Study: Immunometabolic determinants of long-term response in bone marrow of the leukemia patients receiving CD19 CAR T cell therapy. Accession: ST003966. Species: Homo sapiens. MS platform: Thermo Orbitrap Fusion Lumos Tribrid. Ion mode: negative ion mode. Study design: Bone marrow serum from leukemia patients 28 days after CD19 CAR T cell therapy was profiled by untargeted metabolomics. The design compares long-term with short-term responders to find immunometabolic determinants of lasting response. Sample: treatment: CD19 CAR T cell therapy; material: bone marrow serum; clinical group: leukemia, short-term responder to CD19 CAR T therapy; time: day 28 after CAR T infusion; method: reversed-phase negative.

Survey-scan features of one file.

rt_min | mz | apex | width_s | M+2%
10.47 | 365.270 | 8.7e5 | 3 | -
10.47 | 261.914 | 5.0e5 | 95 | -
10.47 | 343.853 | 4.9e5 | 55 | -
10.47 | 591.350 | 3.9e5 | 6 | -
10.47 | 636.350 | 3.4e5 | 14 | -
10.47 | 103.931 | 2.8e5 | 25 | -
10.47 | 548.999 | 2.2e5 | 8 | -
10.48 | 148.919 | 4.2e5 | 101 | -
10.48 | 526.996 | 2.0e5 | 6 | -
10.49 | 342.855 | 1.1e6 | 63 | -
10.49 | 392.838 | 7.7e5 | 24 | -
10.49 | 391.840 | 7.3e5 | 23 | -
10.49 | 369.301 | 4.7e5 | 5 | -
10.49 | 345.834 | 2.9e5 | 20 | -
10.50 | 716.293 | 2.8e5 | 8 | -
10.50 | 412.026 | 2.7e5 | 12 | -
10.50 | 424.987 | 2.5e5 | 11 | -
10.50 | 516.993 | 2.1e5 | 5 | -
10.50 | 470.989 | 2.0e5 | 4 | -
10.51 | 129.056 | 2.1e5 | 5 | -
10.52 | 311.097 | 4.4e5 | 24 | -
10.52 | 328.986 | 2.2e5 | 6 | -
10.53 | 507.224 | 4.1e5 | 8 | -
10.53 | 393.836 | 3.8e5 | 23 | -
10.53 | 575.053 | 2.6e5 | 4 | -
10.53 | 157.051 | 2.0e5 | 7 | -
10.54 | 300.939 | 7.1e5 | 14 | -
10.54 | 253.010 | 2.3e5 | 4 | -
10.54 | 407.033 | 2.1e5 | 4 | -
10.55 | 448.987 | 2.2e5 | 11 | -
10.56 | 341.857 | 1.2e6 | 51 | -
10.57 | 552.331 | 1.3e6 | 8 | -
10.57 | 265.111 | 5.5e5 | 24 | -
10.57 | 871.551 | 3.5e5 | 19 | -
10.57 | 839.601 | 3.2e5 | 15 | -
10.57 | 661.031 | 2.9e5 | 15 | -
10.57 | 521.044 | 2.8e5 | 12 | -
10.57 | 639.028 | 2.7e5 | 6 | -
10.57 | 131.035 | 2.5e5 | 7 | -
10.57 | 810.565 | 2.4e5 | 8 | -
10.57 | 495.046 | 2.4e5 | 12 | -
10.57 | 531.047 | 2.4e5 | 5 | -
10.57 | 581.005 | 2.3e5 | 9 | -
10.57 | 216.989 | 2.1e5 | 5 | -
10.57 | 208.984 | 2.1e5 | 4 | -
10.58 | 148.939 | 3.7e5 | 74 | -
10.58 | 609.018 | 3.0e5 | 10 | -
10.58 | 524.999 | 2.9e5 | 15 | -
10.58 | 816.532 | 2.9e5 | 15 | -
10.58 | 277.010 | 2.6e5 | 7 | -
10.58 | 745.557 | 2.4e5 | 4 | -
10.58 | 647.051 | 2.3e5 | 6 | -
10.58 | 515.034 | 2.3e5 | 10 | -
10.60 | 483.369 | 8.4e5 | 7 | -
10.61 | 391.286 | 9.0e5 | 6 | -
10.61 | 462.299 | 4.3e5 | 4 | -
10.61 | 466.294 | 3.7e5 | 2 | -
10.61 | 894.548 | 3.7e5 | 19 | -
10.61 | 492.310 | 3.6e5 | 7 | -
10.61 | 325.184 | 2.3e5 | 6 | -
10.61 | 294.982 | 2.1e5 | 9 | -
10.62 | 271.228 | 5.1e5 | 2 | -
10.63 | 517.390 | 1.3e6 | 3 | -
10.64 | 417.302 | 5.8e5 | 2 | -
10.65 | 571.041 | 2.8e5 | 13 | -
10.65 | 412.987 | 2.1e5 | 5 | -
10.66 | 614.347 | 5.7e5 | 8 | -
10.66 | 200.998 | 2.3e5 | 4 | -
10.67 | 491.374 | 3.8e5 | 4 | -
10.68 | 441.359 | 1.2e6 | 2 | -
10.68 | 467.374 | 4.6e5 | 16 | -
10.69 | 579.008 | 2.4e5 | 6 | -
10.70 | 437.328 | 8.6e5 | 2 | -
10.70 | 573.038 | 2.8e5 | 6 | -
10.70 | 395.033 | 2.8e5 | 6 | -
10.70 | 525.056 | 2.5e5 | 6 | -
10.70 | 317.023 | 2.3e5 | 8 | -
10.73 | 451.343 | 3.7e5 | 8 | -
10.74 | 297.244 | 7.4e5 | 2 | -
10.75 | 391.285 | 1.2e6 | 3 | -
10.75 | 509.385 | 4.6e5 | 5 | -
10.75 | 491.374 | 3.3e5 | 3 | -
10.76 | 658.335 | 2.7e5 | 3 | -
10.77 | 431.317 | 5.0e5 | 2 | -
10.77 | 422.990 | 3.3e5 | 9 | -
10.77 | 625.050 | 2.9e5 | 10 | -
10.77 | 575.035 | 2.8e5 | 9 | -
10.77 | 503.034 | 2.5e5 | 10 | -
10.78 | 243.006 | 2.5e5 | 6 | -
10.78 | 518.990 | 2.1e5 | 4 | -
10.79 | 535.401 | 7.0e5 | 3 | -
10.79 | 200.998 | 2.2e5 | 5 | -
10.80 | 559.002 | 2.5e5 | 5 | -
10.80 | 516.993 | 2.5e5 | 3 | -
10.81 | 327.233 | 9.0e5 | 2 | -
10.81 | 473.043 | 3.3e5 | 7 | -
10.81 | 571.002 | 2.8e5 | 7 | -
10.82 | 423.027 | 2.9e5 | 10 | -
10.83 | 285.016 | 3.6e5 | 26 | -
10.83 | 369.174 | 3.5e5 | 8 | -
10.83 | 159.007 | 3.3e5 | 19 | -
10.83 | 581.045 | 2.9e5 | 6 | -
10.83 | 287.114 | 2.7e5 | 5 | -
10.84 | 113.926 | 3.3e5 | 2 | -
10.84 | 615.009 | 3.0e5 | 15 | -
10.84 | 617.026 | 2.9e5 | 7 | -
10.84 | 515.034 | 2.8e5 | 7 | -
10.84 | 421.030 | 2.6e5 | 30 | -
10.85 | 519.406 | 4.4e5 | 2 | -
10.86 | 489.359 | 7.8e5 | 8 | -
10.86 | 443.317 | 6.8e5 | 6 | -
10.86 | 188.998 | 4.2e5 | 47 | -
10.87 | 221.004 | 3.0e5 | 8 | -
10.88 | 483.369 | 5.1e5 | 10 | -
10.88 | 665.042 | 3.3e5 | 4 | -
10.88 | 495.046 | 3.1e5 | 11 | -
10.89 | 192.989 | 3.8e5 | 28 | -
10.89 | 550.996 | 3.7e5 | 4 | -
10.89 | 412.987 | 3.1e5 | 16 | -
10.90 | 118.927 | 4.3e5 | 140 | -
10.90 | 185.003 | 3.1e5 | 6 | -
10.90 | 557.005 | 2.9e5 | 25 | -
10.90 | 344.979 | 2.7e5 | 8 | -
10.91 | 204.989 | 3.9e5 | 64 | -
10.91 | 625.050 | 3.8e5 | 6 | -
10.91 | 190.994 | 3.4e5 | 40 | -
10.92 | 451.164 | 1.2e6 | 2 | -
10.92 | 511.400 | 9.5e5 | 4 | -
10.92 | 517.390 | 5.2e5 | 7 | -
10.92 | 567.008 | 3.8e5 | 26 | -
10.92 | 599.015 | 3.6e5 | 7 | -
10.92 | 253.010 | 3.5e5 | 19 | -
10.92 | 603.009 | 3.2e5 | 4 | -
10.92 | 455.034 | 2.9e5 | 4 | -
10.92 | 528.993 | 2.8e5 | 6 | -
10.93 | 256.985 | 4.7e5 | 20 | -
10.93 | 573.038 | 4.2e5 | 17 | -
10.93 | 525.056 | 4.0e5 | 15 | -
10.93 | 482.990 | 3.5e5 | 10 | -
10.93 | 407.033 | 3.5e5 | 7 | -
10.93 | 317.023 | 3.4e5 | 12 | -
10.93 | 297.017 | 3.3e5 | 10 | -
10.93 | 307.019 | 3.3e5 | 20 | -
10.93 | 319.039 | 2.8e5 | 5 | -
10.94 | 541.334 | 1.0e6 | 20 | -
10.94 | 244.985 | 3.8e5 | 60 | -
10.94 | 330.982 | 3.8e5 | 18 | -
10.94 | 173.003 | 3.1e5 | 31 | -
10.94 | 538.996 | 2.8e5 | 5 | -
10.96 | 277.010 | 3.0e5 | 14 | -
10.97 | 448.987 | 3.4e5 | 14 | -
10.98 | 480.310 | 1.1e6 | 15 | -
10.98 | 205.009 | 4.0e5 | 51 | -
10.98 | 200.998 | 3.1e5 | 9 | -
10.99 | 439.343 | 9.2e5 | 5 | -
10.99 | 547.059 | 5.4e5 | 41 | -
10.99 | 597.056 | 4.3e5 | 36 | -
10.99 | 627.029 | 3.8e5 | 15 | -
10.99 | 258.981 | 3.7e5 | 23 | -
10.99 | 583.002 | 3.7e5 | 24 | -
10.99 | 128.997 | 3.5e5 | 31 | -
10.99 | 151.071 | 3.5e5 | 4 | -
11.00 | 254.987 | 6.7e5 | 127 | -
11.00 | 270.981 | 4.5e5 | 38 | -
11.00 | 421.030 | 4.1e5 | 11 | -
11.00 | 206.988 | 3.9e5 | 47 | -
11.00 | 647.016 | 3.9e5 | 4 | -
11.00 | 233.004 | 3.5e5 | 33 | -
11.00 | 427.040 | 3.3e5 | 5 | -
11.00 | 306.982 | 3.2e5 | 36 | -
11.01 | 369.193 | 4.5e5 | 29 | -
11.01 | 245.004 | 4.5e5 | 30 | -
11.01 | 575.054 | 4.3e5 | 43 | -
11.01 | 547.002 | 3.9e5 | 21 | -
11.01 | 315.027 | 3.2e5 | 5 | -
11.02 | 427.164 | 5.2e5 | 4 | -
11.02 | 423.028 | 3.9e5 | 7 | -
11.02 | 294.982 | 3.6e5 | 7 | -
11.03 | 287.114 | 6.1e5 | 9 | -
11.03 | 419.317 | 5.2e5 | 14 | -
11.03 | 136.892 | 4.6e5 | 5 | -
11.03 | 613.031 | 3.5e5 | 11 | -
11.03 | 344.979 | 3.3e5 | 3 | -
11.03 | 397.333 | 3.2e5 | 6 | -
11.03 | 470.989 | 3.1e5 | 6 | -
11.04 | 359.208 | 8.4e5 | 13 | -
11.04 | 132.868 | 8.4e5 | 16 | -
11.04 | 453.359 | 8.0e5 | 5 | -
11.04 | 273.098 | 6.7e5 | 12 | -
11.04 | 231.087 | 6.5e5 | 10 | -
11.04 | 259.082 | 6.5e5 | 18 | -
11.04 | 559.473 | 6.3e5 | 11 | -
11.04 | 329.161 | 6.0e5 | 8 | -
11.04 | 493.390 | 5.3e5 | 8 | -
11.04 | 551.016 | 4.7e5 | 10 | -
11.04 | 422.990 | 4.5e5 | 12 | -
11.04 | 231.006 | 4.4e5 | 24 | -
11.04 | 315.145 | 4.2e5 | 6 | -
11.04 | 587.036 | 4.0e5 | 10 | -
11.04 | 189.040 | 3.9e5 | 5 | -
11.04 | 503.034 | 3.9e5 | 17 | -
11.04 | 581.006 | 3.5e5 | 4 | -
11.04 | 201.077 | 3.4e5 | 6 | -
11.05 | 519.405 | 4.6e5 | 14 | -
11.05 | 550.996 | 4.1e5 | 19 | -
11.05 | 414.984 | 4.0e5 | 3 | -
11.05 | 591.049 | 3.8e5 | 9 | -
11.05 | 766.540 | 3.4e5 | 8 | -
11.06 | 246.981 | 4.0e5 | 37 | -
11.06 | 528.993 | 3.1e5 | 5 | -
11.07 | 259.119 | 5.2e5 | 9 | -
11.07 | 271.119 | 4.4e5 | 5 | -
11.07 | 257.139 | 4.3e5 | 6 | -
11.07 | 213.077 | 4.2e5 | 5 | -
11.07 | 345.156 | 3.4e5 | 3 | -
11.08 | 421.333 | 1.0e6 | 6 | -
11.08 | 157.051 | 9.5e5 | 6 | -
11.08 | 273.134 | 6.9e5 | 13 | -
11.08 | 667.534 | 5.9e5 | 4 | -
11.08 | 187.061 | 5.4e5 | 13 | -
11.08 | 229.108 | 5.4e5 | 13 | -
11.08 | 159.066 | 4.5e5 | 25 | -
11.08 | 515.034 | 4.1e5 | 8 | -
11.08 | 129.056 | 3.9e5 | 7 | -
11.09 | 339.200 | 6.0e5 | 32 | -
11.10 | 489.359 | 6.9e5 | 3 | -
11.10 | 257.103 | 5.2e5 | 21 | -
11.10 | 448.352 | 3.4e5 | 6 | -
11.11 | 243.087 | 5.3e5 | 8 | -
11.12 | 491.374 | 5.7e5 | 12 | -
11.13 | 511.400 | 1.2e6 | 4 | -
11.13 | 517.390 | 1.2e6 | 6 | -
11.13 | 294.982 | 3.9e5 | 16 | -
11.14 | 130.929 | 3.0e5 | 6 | -
11.15 | 463.343 | 1.2e6 | 3 | -
11.15 | 467.315 | 1.0e6 | 4 | -
11.15 | 223.000 | 8.4e5 | 146 | -
11.15 | 509.385 | 7.2e5 | 7 | -
11.15 | 549.000 | 4.7e5 | 12 | -
11.15 | 516.993 | 3.9e5 | 11 | -
11.15 | 423.027 | 3.7e5 | 3 | -
11.15 | 495.046 | 3.6e5 | 8 | -
11.15 | 538.997 | 3.5e5 | 8 | -
11.15 | 515.034 | 3.4e5 | 3 | -
11.15 | 599.015 | 3.3e5 | 5 | -
11.17 | 246.981 | 4.6e5 | 13 | -
11.17 | 649.031 | 3.2e5 | 2 | -
11.17 | 379.039 | 3.0e5 | 3 | -
11.18 | 134.895 | 1.0e6 | 6 | -
11.18 | 433.333 | 4.9e5 | 5 | -
11.18 | 557.458 | 4.8e5 | 9 | -
11.18 | 583.002 | 4.6e5 | 3 | -
11.18 | 609.018 | 4.0e5 | 14 | -
11.18 | 128.997 | 4.0e5 | 15 | -
11.19 | 693.037 | 3.9e5 | 7 | -
11.20 | 573.038 | 4.2e5 | 9 | -
11.20 | 277.010 | 3.5e5 | 14 | -
11.21 | 211.000 | 5.1e5 | 15 | -
11.22 | 243.006 | 3.6e5 | 9 | -
11.22 | 208.984 | 3.3e5 | 7 | -
11.22 | 571.002 | 3.2e5 | 10 | -
11.22 | 369.193 | 3.2e5 | 5 | -
11.23 | 559.398 | 9.7e5 | 4 | -
11.23 | 205.009 | 5.0e5 | 44 | -
11.25 | 404.981 | 3.2e5 | 10 | -
11.25 | 261.016 | 3.1e5 | 6 | -
11.26 | 489.357 | 6.2e5 | 6 | -
11.26 | 484.987 | 3.0e5 | 4 | -
11.26 | 390.984 | 2.7e5 | 4 | -
11.27 | 334.995 | 1.0e6 | 134 | -
11.28 | 258.981 | 4.7e5 | 19 | -
11.28 | 200.998 | 4.6e5 | 18 | -
11.28 | 236.996 | 4.4e5 | 16 | -
11.28 | 285.016 | 3.9e5 | 15 | -
11.29 | 369.016 | 7.0e5 | 32 | -
11.29 | 178.296 | 6.7e5 | 8 | -
11.29 | 647.015 | 3.7e5 | 7 | -
11.29 | 228.994 | 3.5e5 | 6 | -
11.30 | 266.987 | 6.5e5 | 121 | -
11.30 | 293.003 | 6.3e5 | 100 | -
11.30 | 188.998 | 5.9e5 | 31 | -
11.30 | 154.993 | 5.9e5 | 130 | -
11.30 | 142.993 | 4.4e5 | 12 | -
11.30 | 378.983 | 3.2e5 | 4 | -
11.31 | 206.988 | 4.5e5 | 18 | -
11.31 | 426.984 | 3.9e5 | 10 | -
11.31 | 473.043 | 3.7e5 | 6 | -
11.32 | 173.003 | 4.4e5 | 13 | -
11.32 | 651.027 | 3.8e5 | 13 | -
11.32 | 297.017 | 3.6e5 | 8 | -
11.34 | 354.983 | 7.0e5 | 112 | -
11.34 | 131.035 | 5.0e5 | 32 | -
11.34 | 319.039 | 3.8e5 | 8 | -
11.36 | 517.390 | 1.2e6 | 4 | -
11.36 | 429.018 | 8.5e5 | 130 | -
11.36 | 142.929 | 7.9e5 | 12 | -
11.36 | 543.047 | 7.9e5 | 51 | -
11.36 | 489.358 | 7.7e5 | 3 | -
11.36 | 491.374 | 7.7e5 | 16 | -
11.36 | 117.919 | 5.8e5 | 12 | -
11.36 | 661.031 | 5.1e5 | 39 | -
11.36 | 265.010 | 5.1e5 | 64 | -
11.36 | 545.044 | 4.8e5 | 49 | -
11.37 | 118.927 | 1.2e6 | 6 | -
11.37 | 417.017 | 1.1e6 | 81 | -
11.37 | 397.206 | 9.7e5 | 19 | -
11.37 | 374.132 | 9.4e5 | 3 | -
11.37 | 509.024 | 8.7e5 | 47 | -
11.37 | 287.114 | 8.5e5 | 11 | -
11.37 | 259.082 | 7.7e5 | 8 | -
11.37 | 113.926 | 7.4e5 | 12 | -
11.37 | 433.049 | 6.8e5 | 28 | -
11.37 | 231.087 | 6.6e5 | 8 | -
11.37 | 257.103 | 5.3e5 | 8 | -
11.37 | 531.047 | 4.3e5 | 21 | -
11.38 | 495.028 | 1.3e6 | 32 | -
11.38 | 381.017 | 1.2e6 | 28 | -
11.38 | 349.011 | 1.2e6 | 32 | -
11.38 | 577.032 | 1.1e6 | 28 | -
11.38 | 445.031 | 1.0e6 | 28 | -
11.38 | 215.092 | 9.7e5 | 9 | -
11.38 | 483.045 | 9.6e5 | 54 | -
11.38 | 429.037 | 8.9e5 | 28 | -
11.38 | 467.034 | 8.9e5 | 116 | -
11.38 | 248.902 | 7.7e5 | 15 | -
11.38 | 587.036 | 7.6e5 | 11 | -
11.38 | 505.032 | 7.1e5 | 18 | -
11.38 | 385.030 | 6.9e5 | 47 | -
11.38 | 363.027 | 6.6e5 | 29 | -
11.38 | 229.108 | 6.1e5 | 6 | -
11.38 | 621.039 | 5.9e5 | 35 | -
11.38 | 659.036 | 5.9e5 | 19 | -
11.38 | 134.865 | 5.9e5 | 36 | -
11.38 | 130.929 | 5.6e5 | 15 | -
11.38 | 411.027 | 5.4e5 | 78 | -
11.38 | 635.017 | 5.4e5 | 5 | -
11.38 | 615.046 | 5.3e5 | 51 | -
11.38 | 593.025 | 5.3e5 | 3 | -
11.38 | 187.061 | 5.3e5 | 9 | -
11.38 | 375.026 | 4.9e5 | 51 | -
11.38 | 525.037 | 4.5e5 | 53 | -
11.38 | 253.010 | 4.2e5 | 44 | -
11.38 | 330.982 | 4.1e5 | 12 | -
11.39 | 371.014 | 1.3e6 | 72 | -
11.39 | 479.034 | 1.2e6 | 50 | -
11.39 | 319.001 | 1.2e6 | 90 | -
11.39 | 501.036 | 1.2e6 | 120 | -
11.39 | 435.008 | 1.2e6 | 133 | -
11.39 | 467.014 | 1.2e6 | 119 | -
11.39 | 413.005 | 1.2e6 | 111 | -
11.39 | 403.021 | 1.1e6 | 124 | -
11.39 | 365.004 | 1.1e6 | 97 | -
11.39 | 307.001 | 1.1e6 | 146 | -
11.39 | 336.992 | 1.1e6 | 111 | -
11.39 | 385.010 | 1.1e6 | 73 | -
11.39 | 449.024 | 1.1e6 | 58 | -
11.39 | 527.035 | 1.1e6 | 19 | -
11.39 | 397.011 | 1.1e6 | 133 | -
11.39 | 322.994 | 1.0e6 | 134 | -
11.39 | 413.025 | 1.0e6 | 28 | -
11.39 | 511.040 | 1.0e6 | 46 | -
11.39 | 491.016 | 1.0e6 | 29 | -
11.39 | 475.022 | 1.0e6 | 55 | -
11.39 | 395.014 | 9.5e5 | 131 | -
11.39 | 346.995 | 9.5e5 | 130 | -
11.39 | 533.043 | 9.1e5 | 50 | -
11.39 | 397.030 | 9.1e5 | 31 | -
11.39 | 427.003 | 9.1e5 | 129 | -
11.39 | 507.028 | 8.6e5 | 61 | -
11.39 | 314.988 | 8.0e5 | 33 | -
11.39 | 489.018 | 7.9e5 | 52 | -
11.39 | 559.041 | 7.7e5 | 28 | -
11.39 | 555.029 | 7.7e5 | 18 | -
11.39 | 303.007 | 7.5e5 | 34 | -
11.39 | 301.010 | 7.4e5 | 38 | -
11.39 | 491.034 | 7.1e5 | 52 | -
11.39 | 461.043 | 7.1e5 | 47 | -
11.39 | 565.049 | 7.0e5 | 63 | -
11.39 | 343.020 | 6.8e5 | 29 | -
11.39 | 379.020 | 6.8e5 | 53 | -
11.39 | 543.028 | 6.5e5 | 54 | -
11.39 | 271.001 | 6.4e5 | 62 | -
11.39 | 617.026 | 6.0e5 | 26 | -
11.39 | 395.033 | 6.0e5 | 37 | -
11.39 | 433.030 | 5.9e5 | 40 | -
11.39 | 463.040 | 5.8e5 | 53 | -
11.39 | 591.028 | 5.6e5 | 39 | -
11.39 | 870.548 | 5.6e5 | 4 | -
11.39 | 423.027 | 5.5e5 | 19 | -
11.39 | 523.040 | 5.4e5 | 51 | -
11.39 | 465.055 | 5.4e5 | 50 | -
11.39 | 229.009 | 5.3e5 | 83 | -
11.39 | 675.046 | 5.2e5 | 18 | -
11.39 | 493.050 | 5.1e5 | 54 | -
11.39 | 470.990 | 4.8e5 | 18 | -
11.39 | 521.044 | 4.8e5 | 41 | -
11.39 | 497.061 | 4.7e5 | 8 | -
11.39 | 307.019 | 4.7e5 | 21 | -
11.39 | 159.066 | 4.6e5 | 12 | -
11.39 | 459.047 | 4.6e5 | 12 | -
